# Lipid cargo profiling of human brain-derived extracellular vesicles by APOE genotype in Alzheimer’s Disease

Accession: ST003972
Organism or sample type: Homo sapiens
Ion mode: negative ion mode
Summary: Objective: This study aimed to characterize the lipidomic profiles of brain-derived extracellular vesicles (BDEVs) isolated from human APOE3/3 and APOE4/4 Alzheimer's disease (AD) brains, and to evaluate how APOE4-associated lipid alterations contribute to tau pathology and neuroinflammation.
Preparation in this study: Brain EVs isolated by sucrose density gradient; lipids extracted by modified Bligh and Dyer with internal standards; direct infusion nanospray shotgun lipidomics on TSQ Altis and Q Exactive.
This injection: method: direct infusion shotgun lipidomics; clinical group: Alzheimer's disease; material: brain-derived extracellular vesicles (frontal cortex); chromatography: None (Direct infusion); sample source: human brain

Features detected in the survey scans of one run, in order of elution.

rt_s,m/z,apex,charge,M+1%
7,727.528,7.8e4,-,-
7,930.536,7.0e4,-,-
7,762.507,6.7e4,-,-
7,660.554,6.7e4,-,-
7,779.544,6.5e4,-,-
7,845.537,6.1e4,-,-
7,899.531,1.3e5,-,-
7,865.574,1.2e5,-,-
7,886.510,9.4e4,-,-
7,632.492,9.0e4,-,-
7,889.579,8.2e4,-,-
7,836.620,8.2e4,-,-
7,763.526,7.9e4,-,-
7,943.805,7.9e4,-,-
7,672.588,7.9e4,-,-
7,584.518,7.8e4,-,-
7,819.615,7.8e4,-,-
7,774.965,6.3e4,-,-
8,819.536,9.7e4,-,-
8,723.517,9.6e4,-,-
8,915.545,7.2e4,-,-
8,754.539,1.3e5,-,-
8,560.330,6.8e4,-,-
9,843.520,7.2e4,-,-
9,699.479,7.1e4,-,-
9,793.559,6.4e4,-,-
9,799.531,6.2e4,-,-
9,843.596,1.3e5,-,-
9,753.506,8.0e4,-,-
10,793.503,5.9e4,-,-
10,914.541,5.7e4,-,-
10,819.519,1.2e5,-,-
10,728.525,9.5e4,-,-
10,599.321,8.3e4,-,-
10,642.357,7.8e4,-,-
10,870.624,7.5e4,-,-
10,828.537,6.6e4,-,-
10,901.628,6.4e4,-,-
10,981.556,6.2e4,-,-
11,697.611,5.8e4,-,-
11,850.559,8.9e4,-,-
11,669.459,8.0e4,-,-
12,756.555,7.5e4,-,-
12,627.339,6.2e4,-,-
12,919.676,8.6e4,-,-
12,631.334,7.6e4,-,-
12,951.545,7.4e4,-,-
12,788.507,6.3e4,-,-
12,603.329,5.8e4,-,-
12,973.785,5.6e4,-,-
13,585.328,1.2e5,-,-
13,757.503,1.0e5,-,-
13,818.490,1.0e5,-,-
13,853.579,1.0e5,-,-
13,669.348,9.7e4,-,-
13,713.375,9.4e4,-,-
13,785.463,9.1e4,-,-
13,573.329,9.1e4,-,-
13,715.004,9.0e4,-,-
13,731.451,8.8e4,-,-
13,826.561,8.8e4,-,-
13,872.529,8.2e4,-,-
13,765.528,7.7e4,-,-
13,858.547,7.6e4,-,-
13,914.505,7.6e4,-,-
13,669.579,7.5e4,-,-
13,678.436,7.2e4,-,-
13,788.583,6.9e4,-,-
13,606.378,6.3e4,-,-
13,935.549,6.0e4,-,-
14,686.270,1.3e5,-,-
14,833.554,9.3e4,-,-
14,763.526,6.8e4,-,-
14,630.551,6.1e4,-,-
14,682.574,1.0e5,-,-
14,860.674,8.6e4,-,-
14,724.529,7.4e4,-,-
14,893.537,6.7e4,-,-
14,769.519,6.5e4,-,-
15,718.539,6.9e4,-,-
15,838.524,6.4e4,-,-
15,844.499,5.6e4,-,-
16,752.558,9.5e4,-,-
16,574.497,6.7e4,-,-
16,807.538,6.1e4,-,-
17,772.535,8.7e4,-,-
17,647.466,8.0e4,-,-
17,867.522,7.5e4,-,-
17,740.012,6.9e4,-,-
17,981.556,6.6e4,-,-
17,831.558,5.4e4,-,-
17,781.538,8.5e4,-,-
17,763.570,6.9e4,-,-
17,650.404,6.2e4,-,-
18,822.529,1.3e5,-,-
18,842.550,8.6e4,-,-
18,847.663,7.5e4,-,-
18,649.401,6.2e4,-,-
18,621.444,1.1e5,-,-
18,863.640,1.0e5,-,-
